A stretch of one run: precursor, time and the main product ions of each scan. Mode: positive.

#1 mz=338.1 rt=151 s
MZ	rel_int
138.0	0.09
155.0	0.71
189.0	1.00
190.0	0.15
191.0	0.15
218.9	0.09
259.1	0.69
261.1	0.22
279.9	0.09
338.1	0.23

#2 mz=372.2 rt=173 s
MZ	rel_int
122.1	0.06
127.3	0.05
141.1	0.08
214.0	0.11
215.0	0.05
228.0	0.10
260.1	0.05
272.1	0.06
309.3	0.05
372.2	1.00

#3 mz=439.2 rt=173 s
MZ	rel_int
268.9	0.06
269.1	0.51
270.1	0.08
271.1	0.17
279.1	0.27
281.1	0.15
419.8	0.06
437.0	0.07
437.2	0.23
439.2	1.00

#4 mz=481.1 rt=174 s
MZ	rel_int
52.4	0.04
137.0	0.03
212.7	0.05
215.1	0.03
220.6	0.04
309.0	0.05
311.1	0.05
481.0	0.04
481.1	1.00
481.3	0.07

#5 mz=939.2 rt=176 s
MZ	rel_int
258.2	0.09
289.1	0.14
305.2	0.08
481.1	1.00
482.1	0.42
482.1	0.13
484.1	0.08
513.1	0.10
544.8	0.09
897.8	0.08

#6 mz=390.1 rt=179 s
MZ	rel_int
113.1	0.03
141.1	0.06
232.0	0.06
234.0	0.04
246.0	0.03
255.1	0.04
257.1	0.02
262.0	0.03
273.0	0.04
390.1	1.00

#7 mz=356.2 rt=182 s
MZ	rel_int
56.7	0.09
113.1	0.07
121.4	0.07
141.1	0.16
170.2	0.07
196.1	0.09
228.0	0.21
244.1	0.07
316.6	0.07
356.2	1.00

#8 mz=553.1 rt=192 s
MZ	rel_int
114.8	0.04
149.1	0.03
245.1	0.05
260.1	0.04
306.8	0.05
335.9	0.03
455.1	0.04
470.9	0.03
546.0	0.04
553.1	1.00

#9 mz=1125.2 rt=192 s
MZ	rel_int
531.2	0.03
552.8	0.03
593.1	0.77
594.1	0.31
595.1	1.00
596.1	0.25
597.1	0.38
597.2	0.02
598.1	0.13
599.1	0.04

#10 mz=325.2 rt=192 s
MZ	rel_int
91.1	0.08
148.1	0.03
233.2	0.30
234.2	0.08
246.1	0.09
247.1	0.05
266.1	0.04
267.1	0.11
267.6	0.05
325.2	1.00

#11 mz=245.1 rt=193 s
MZ	rel_int
108.6	0.03
131.0	0.04
146.1	0.03
156.1	0.03
159.0	0.07
182.0	0.03
216.5	0.03
223.6	0.06
224.6	0.06
245.1	1.00

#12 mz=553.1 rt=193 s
MZ	rel_int
238.9	0.04
243.1	0.04
267.1	0.04
327.9	0.04
348.0	0.04
351.2	0.04
402.8	0.04
455.5	0.05
553.1	1.00
553.5	0.03

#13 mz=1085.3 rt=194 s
MZ	rel_int
553.1	1.00
554.1	0.33
555.1	0.73
556.1	0.24
557.1	0.14
558.1	0.06

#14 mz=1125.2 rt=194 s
MZ	rel_int
593.1	1.00
594.1	0.35
595.1	1.00
595.2	0.03
596.1	0.40
597.1	0.31
598.1	0.11
599.1	0.09
600.1	0.04
870.6	0.03

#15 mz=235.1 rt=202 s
MZ	rel_int
197.1	0.10
198.0	0.12
201.0	0.12
204.0	0.10
217.1	0.10
217.4	0.11
233.0	0.25
235.0	0.11
235.1	1.00
235.2	0.44

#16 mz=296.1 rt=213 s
MZ	rel_int
96.1	0.11
147.4	0.10
161.1	0.08
185.0	0.09
199.1	0.13
204.9	0.09
211.1	0.09
234.5	0.10
267.4	0.09
296.1	1.00

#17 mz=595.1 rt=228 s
MZ	rel_int
308.0	1.00
308.3	0.03
309.0	0.17
310.0	0.25
311.0	0.06
326.0	0.07
327.0	0.03
328.0	0.04
329.0	0.02
595.1	0.03

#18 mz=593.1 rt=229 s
MZ	rel_int
308.0	1.00
309.0	0.20
310.0	0.41
311.0	0.04
326.0	0.12
327.0	0.03
363.1	0.02
420.5	0.02

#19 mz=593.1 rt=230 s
MZ	rel_int
308.0	1.00
309.0	0.12
310.0	0.23
311.0	0.04
326.0	0.05
328.0	0.04

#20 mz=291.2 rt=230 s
MZ	rel_int
180.0	0.12
181.0	0.20
199.0	0.07
207.0	0.10
208.0	0.18
234.0	0.06
280.2	0.06
287.1	0.06
288.1	0.15
289.0	1.00

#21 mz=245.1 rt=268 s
MZ	rel_int
159.1	0.05
177.1	0.05
178.1	0.30
179.1	0.35
180.1	0.05
183.1	0.10
184.1	0.14
197.1	0.07
199.1	1.00
200.1	0.10

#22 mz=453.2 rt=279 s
MZ	rel_int
96.1	0.06
218.9	0.05
308.1	0.06
341.2	0.05
343.2	0.05
389.5	0.06
401.8	0.06
404.1	0.06
449.9	0.06
453.2	1.00

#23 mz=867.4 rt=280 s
MZ	rel_int
168.6	0.04
227.0	0.03
355.1	0.03
380.2	0.03
453.2	1.00
454.2	0.36
455.2	0.19
456.2	0.07
489.9	0.04
786.0	0.03

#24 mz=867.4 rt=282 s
MZ	rel_int
133.0	0.04
220.9	0.03
227.0	0.04
265.8	0.04
302.2	0.04
453.2	1.00
454.2	0.35
455.2	0.16
456.2	0.04
456.9	0.04

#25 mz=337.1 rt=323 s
MZ	rel_int
126.9	0.05
158.7	0.06
207.5	0.05
251.2	0.05
256.9	0.05
324.1	0.05
335.2	0.05
337.1	1.00
337.2	0.05
337.2	0.21

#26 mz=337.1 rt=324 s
MZ	rel_int
165.0	0.06
175.1	0.06
207.9	0.07
257.0	0.06
266.9	0.06
291.2	0.06
308.9	0.07
335.2	0.09
337.1	1.00
337.2	0.06

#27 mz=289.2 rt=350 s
MZ	rel_int
121.3	0.07
128.1	0.07
180.1	0.06
227.9	0.07
233.1	0.47
234.1	0.13
251.1	0.06
273.2	0.06
287.1	0.09
289.2	1.00

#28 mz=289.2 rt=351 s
MZ	rel_int
177.0	0.10
196.9	0.06
220.9	0.06
226.0	0.05
233.1	0.32
234.1	0.09
238.9	0.06
251.1	0.10
252.7	0.06
289.2	1.00

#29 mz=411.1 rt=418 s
MZ	rel_int
166.9	0.02
183.5	0.03
193.3	0.02
207.1	0.02
274.3	0.02
329.2	0.02
341.3	0.02
371.2	0.03
411.1	1.00
411.3	0.02

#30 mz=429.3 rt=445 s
MZ	rel_int
103.4	0.11
129.0	0.08
135.1	0.10
181.0	0.08
216.9	0.09
256.1	0.11
385.8	0.08
413.3	0.08
426.4	0.10
429.3	1.00

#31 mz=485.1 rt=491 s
MZ	rel_int
135.0	0.02
232.9	0.02
281.0	0.02
333.9	0.02
380.5	0.02
482.3	0.03
482.8	0.02
484.9	0.02
485.0	0.02
485.1	1.00

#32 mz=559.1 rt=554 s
MZ	rel_int
154.1	0.03
236.0	0.03
268.2	0.03
301.2	0.06
302.2	0.03
501.2	0.03
526.3	0.03
559.1	1.00
559.4	0.03
559.5	0.04

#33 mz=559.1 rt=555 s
MZ	rel_int
224.1	0.01
232.0	0.01
288.9	0.01
335.5	0.01
372.1	0.02
397.8	0.01
525.3	0.01
559.0	0.01
559.1	1.00
559.4	0.02

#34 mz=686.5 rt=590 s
MZ	rel_int
227.0	0.29
242.9	0.11
280.9	0.11
430.9	0.19
516.9	0.11
537.7	0.13
651.4	0.12
684.0	0.16
686.4	0.12
686.4	1.00

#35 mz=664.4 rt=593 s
MZ	rel_int
159.0	0.09
226.9	0.20
266.0	0.08
279.8	0.11
387.6	0.08
515.9	0.09
553.9	0.08
662.0	0.21
662.5	0.13
664.4	1.00

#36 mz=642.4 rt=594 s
MZ	rel_int
227.0	0.18
258.2	0.11
271.0	0.14
379.9	0.11
392.3	0.13
442.9	0.15
639.9	0.15
642.1	0.12
642.3	0.12
642.4	1.00

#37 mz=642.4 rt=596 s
MZ	rel_int
232.1	0.10
232.6	0.06
266.0	0.06
313.2	0.06
639.4	0.07
639.9	0.06
640.4	0.06
640.5	0.07
642.3	0.07
642.4	1.00

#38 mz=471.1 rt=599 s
MZ	rel_int
53.5	0.02
108.2	0.02
116.1	0.04
117.1	0.03
172.1	0.20
286.0	0.04
288.0	0.03
397.6	0.02
471.1	1.00
471.3	0.06

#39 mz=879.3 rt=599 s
MZ	rel_int
172.1	0.21
201.0	0.11
226.9	0.26
430.9	0.08
471.1	1.00
472.1	0.19
473.0	0.07
473.1	0.73
474.1	0.14
475.1	0.12

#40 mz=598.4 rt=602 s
MZ	rel_int
168.0	0.04
227.0	0.09
232.1	0.04
356.3	0.04
430.9	0.05
459.9	0.05
587.4	0.05
595.9	0.07
596.9	0.05
598.4	1.00

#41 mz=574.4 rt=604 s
MZ	rel_int
133.1	0.94
175.1	0.70
306.9	0.67
374.2	0.67
437.2	1.00
464.0	0.84
540.8	0.67
554.9	0.68
563.4	0.70
574.4	0.97

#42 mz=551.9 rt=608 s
MZ	rel_int
177.7	0.89
179.1	0.83
202.0	1.00
273.1	0.89
294.9	0.96
387.2	0.96
420.9	0.85
543.4	0.93
543.9	0.96
548.3	1.00

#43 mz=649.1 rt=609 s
MZ	rel_int
227.0	0.07
243.9	0.05
306.9	0.05
378.9	0.06
379.9	0.05
430.9	0.05
515.9	0.05
587.8	0.06
647.4	0.07
649.1	1.00

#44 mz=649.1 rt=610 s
MZ	rel_int
107.0	0.06
227.0	0.06
379.9	0.09
386.0	0.07
442.9	0.05
446.9	0.06
515.9	0.05
564.9	0.06
649.1	1.00
649.4	0.07

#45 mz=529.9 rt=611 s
MZ	rel_int
227.0	1.00
254.2	0.80
329.2	0.73
466.2	0.35
521.4	0.62
522.4	0.51
524.1	0.40
527.3	0.42
527.4	0.65
529.9	0.32

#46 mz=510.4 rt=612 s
MZ	rel_int
298.7	0.11
305.2	0.10
326.8	0.09
358.8	0.08
397.2	0.08
471.8	0.13
472.1	0.08
507.3	0.08
508.4	0.10
510.3	1.00

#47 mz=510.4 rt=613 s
MZ	rel_int
232.1	0.04
274.7	0.04
308.9	0.03
373.7	0.04
393.2	0.03
451.9	0.04
472.1	0.04
499.3	0.05
510.1	0.03
510.3	1.00

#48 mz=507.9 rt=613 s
MZ	rel_int
216.9	0.98
276.2	0.78
373.2	0.80
451.9	0.89
479.6	0.71
499.4	0.80
499.9	1.00
499.9	0.75
500.4	0.71
504.8	0.93

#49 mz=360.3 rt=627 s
MZ	rel_int
96.8	0.02
141.3	0.02
159.0	0.07
192.2	0.02
200.1	0.02
216.8	0.02
227.0	0.11
291.2	0.02
304.2	0.02
360.3	1.00

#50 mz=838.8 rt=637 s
MZ	rel_int
159.0	0.15
227.0	1.00
228.0	0.08
362.9	0.31
430.9	0.33
498.9	0.16
566.9	0.26
634.9	0.18
702.9	0.23
703.9	0.07

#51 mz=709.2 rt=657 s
MZ	rel_int
159.0	0.08
227.0	0.27
319.2	0.09
331.2	0.11
453.0	0.08
545.4	0.08
706.5	0.17
707.2	0.85
707.5	0.09
709.2	1.00

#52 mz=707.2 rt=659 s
MZ	rel_int
159.0	0.03
227.0	0.11
239.7	0.02
362.9	0.03
430.9	0.05
445.1	0.02
498.9	0.02
635.9	0.02
705.5	0.02
707.2	1.00

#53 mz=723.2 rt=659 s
MZ	rel_int
135.1	0.06
227.0	0.09
278.0	0.08
413.3	0.05
434.9	0.06
607.9	0.06
676.9	0.07
714.7	0.05
721.5	0.06
723.1	1.00

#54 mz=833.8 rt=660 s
MZ	rel_int
159.0	0.33
227.0	1.00
294.9	0.12
299.0	0.09
362.9	0.15
430.9	0.31
566.9	0.20
634.9	0.17
702.9	0.28
770.8	0.12

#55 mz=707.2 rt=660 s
MZ	rel_int
159.0	0.09
227.0	0.24
243.9	0.05
362.9	0.14
430.9	0.15
431.9	0.08
702.8	0.05
705.5	0.06
707.2	1.00
707.5	0.07

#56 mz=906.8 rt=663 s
MZ	rel_int
159.0	0.12
227.0	1.00
244.0	0.13
362.9	0.53
430.9	0.18
498.9	0.22
566.9	0.11
634.9	0.11
770.9	0.16
838.8	0.10

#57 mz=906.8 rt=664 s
MZ	rel_int
159.0	0.14
226.9	1.00
227.9	0.12
242.9	0.11
294.9	0.17
362.9	0.20
430.9	0.17
498.9	0.21
634.9	0.16
702.9	0.16

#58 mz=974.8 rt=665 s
MZ	rel_int
159.0	0.11
227.0	1.00
294.9	0.10
362.9	0.50
430.9	0.16
566.9	0.16
579.3	0.09
702.9	0.25
770.8	0.10
838.8	0.19

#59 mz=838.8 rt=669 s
MZ	rel_int
159.0	0.27
227.0	1.00
228.0	0.13
362.9	0.39
430.9	0.54
498.9	0.26
566.9	0.45
634.9	0.28
702.9	0.37
770.8	0.15

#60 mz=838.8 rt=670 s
MZ	rel_int
159.0	0.33
227.0	1.00
294.9	0.19
362.9	0.46
430.9	0.39
498.9	0.16
566.9	0.73
634.9	0.29
702.9	0.37
770.8	0.22

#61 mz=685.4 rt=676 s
MZ	rel_int
135.0	0.03
159.0	0.05
208.0	0.03
227.0	0.10
617.9	0.03
618.9	0.03
648.9	0.03
664.5	0.03
669.6	0.04
685.4	1.00

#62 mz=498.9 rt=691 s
MZ	rel_int
91.0	0.07
159.0	0.23
177.4	0.04
227.0	1.00
228.0	0.07
294.9	0.09
362.9	0.24
363.9	0.09
430.9	0.05
496.3	0.07

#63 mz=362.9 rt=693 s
MZ	rel_int
57.5	0.06
65.6	0.05
91.0	0.09
158.8	0.05
159.0	0.65
160.0	0.05
227.0	1.00
228.0	0.08
229.0	0.05
363.2	0.07

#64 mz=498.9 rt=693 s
MZ	rel_int
159.0	0.14
226.1	0.06
227.0	1.00
228.0	0.06
294.9	0.09
362.9	0.25
430.9	0.08
496.3	0.07
496.6	0.06
496.8	0.06

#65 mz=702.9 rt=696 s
MZ	rel_int
159.0	0.26
227.0	1.00
228.0	0.08
362.9	0.44
430.9	0.94
431.9	0.09
432.9	0.08
498.9	0.25
500.9	0.08
566.9	0.28

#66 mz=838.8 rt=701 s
MZ	rel_int
227.0	1.00
294.9	0.16
362.9	0.34
430.9	0.52
498.9	0.12
566.9	0.35
567.9	0.08
634.9	0.31
702.9	0.46
770.9	0.11

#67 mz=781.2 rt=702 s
MZ	rel_int
227.0	0.52
313.2	0.11
342.0	0.10
362.9	0.21
430.9	0.14
442.3	0.11
496.6	0.11
779.5	0.17
781.2	1.00
781.5	0.11

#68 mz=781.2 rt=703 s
MZ	rel_int
159.0	0.03
227.0	0.11
243.9	0.03
362.9	0.03
378.9	0.03
430.9	0.04
498.9	0.03
779.5	0.03
780.9	0.04
781.2	1.00

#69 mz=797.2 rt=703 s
MZ	rel_int
216.9	0.07
227.0	0.12
354.9	0.05
388.9	0.06
521.1	0.07
559.2	0.07
634.9	0.08
755.5	0.09
794.5	0.11
797.2	1.00

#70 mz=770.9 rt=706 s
MZ	rel_int
159.0	0.30
227.0	1.00
294.9	0.17
362.9	0.28
430.9	0.23
498.9	0.40
566.9	0.28
634.9	0.15
635.9	0.08
702.9	0.08

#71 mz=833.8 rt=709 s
MZ	rel_int
159.0	0.19
227.0	1.00
294.9	0.24
362.9	0.28
430.9	0.39
498.9	0.14
566.9	0.15
567.9	0.14
634.9	0.15
702.9	0.61

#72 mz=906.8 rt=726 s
MZ	rel_int
159.0	0.19
227.0	1.00
362.9	0.32
430.9	0.28
498.9	0.12
566.9	0.16
634.9	0.35
702.9	0.13
770.8	0.28
771.9	0.10

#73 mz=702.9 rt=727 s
MZ	rel_int
159.0	0.34
227.0	0.79
294.9	0.12
362.9	0.31
430.9	1.00
431.9	0.10
498.9	0.33
566.9	0.25
634.9	0.11
702.9	0.10

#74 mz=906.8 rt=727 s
MZ	rel_int
159.0	0.09
227.0	1.00
294.9	0.17
362.9	0.33
430.9	0.22
498.9	0.17
566.9	0.11
702.9	0.21
770.9	0.19
838.9	0.07

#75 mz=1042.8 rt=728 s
MZ	rel_int
159.0	0.22
227.0	1.00
294.9	0.23
362.9	0.58
430.9	0.34
566.9	0.13
702.9	0.12
770.9	0.16
838.8	0.14
906.8	0.26

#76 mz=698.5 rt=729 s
MZ	rel_int
227.0	1.00
228.0	0.08
251.1	0.09
357.2	0.09
362.9	0.16
430.9	0.68
498.9	0.20
566.9	0.27
634.9	0.15
698.5	0.11

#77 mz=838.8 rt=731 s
MZ	rel_int
159.0	0.16
227.0	1.00
362.9	0.30
430.9	0.48
498.9	0.26
566.9	0.67
567.9	0.19
634.9	0.31
702.9	0.47
770.9	0.14

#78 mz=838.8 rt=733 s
MZ	rel_int
159.0	0.10
227.0	1.00
362.9	0.24
430.9	0.36
498.9	0.18
566.9	0.40
634.9	0.28
702.9	0.19
770.9	0.10
838.8	0.09

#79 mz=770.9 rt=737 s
MZ	rel_int
159.0	0.20
227.0	1.00
228.0	0.07
362.9	0.24
430.9	0.45
498.9	0.24
566.9	0.15
634.9	0.14
702.9	0.10
770.8	0.07

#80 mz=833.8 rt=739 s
MZ	rel_int
159.0	0.13
227.0	1.00
294.9	0.13
362.9	0.23
430.9	0.33
431.0	0.12
498.9	0.12
566.9	0.36
702.9	0.25
770.9	0.19

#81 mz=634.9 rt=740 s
MZ	rel_int
91.0	0.09
159.0	0.40
227.0	1.00
228.0	0.09
294.9	0.08
362.9	0.45
430.9	0.53
431.9	0.13
498.9	0.11
566.9	0.14

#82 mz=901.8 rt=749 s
MZ	rel_int
159.0	0.13
227.0	1.00
294.9	0.19
362.9	0.24
430.9	0.22
566.9	0.14
626.8	0.11
634.9	0.31
702.9	0.15
770.8	0.20

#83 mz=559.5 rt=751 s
MZ	rel_int
159.0	0.27
216.9	0.14
227.0	0.32
348.2	0.12
352.9	0.11
420.9	0.15
422.9	0.12
556.9	0.12
559.4	0.31
559.5	1.00

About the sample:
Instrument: maXis
Preparation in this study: Compounds in DMSO at 10 mM, pooled from plate wells, analysed by LC-MS/MS on a maXis qTOF.
Study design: A reference library of FDA-approved and NIH clinical collection drugs dissolved in DMSO was analysed by LC-MS/MS to build spectral library entries. Each run holds pooled compounds from plate wells, so there is no biological comparison.
Sample: material: pooled drug library compounds in DMSO; extract: DMSO; source collection: NIH clinical collection plate; run type: standard
Dataset: FDA(Selleckchemicals) NIHcollectionIandII
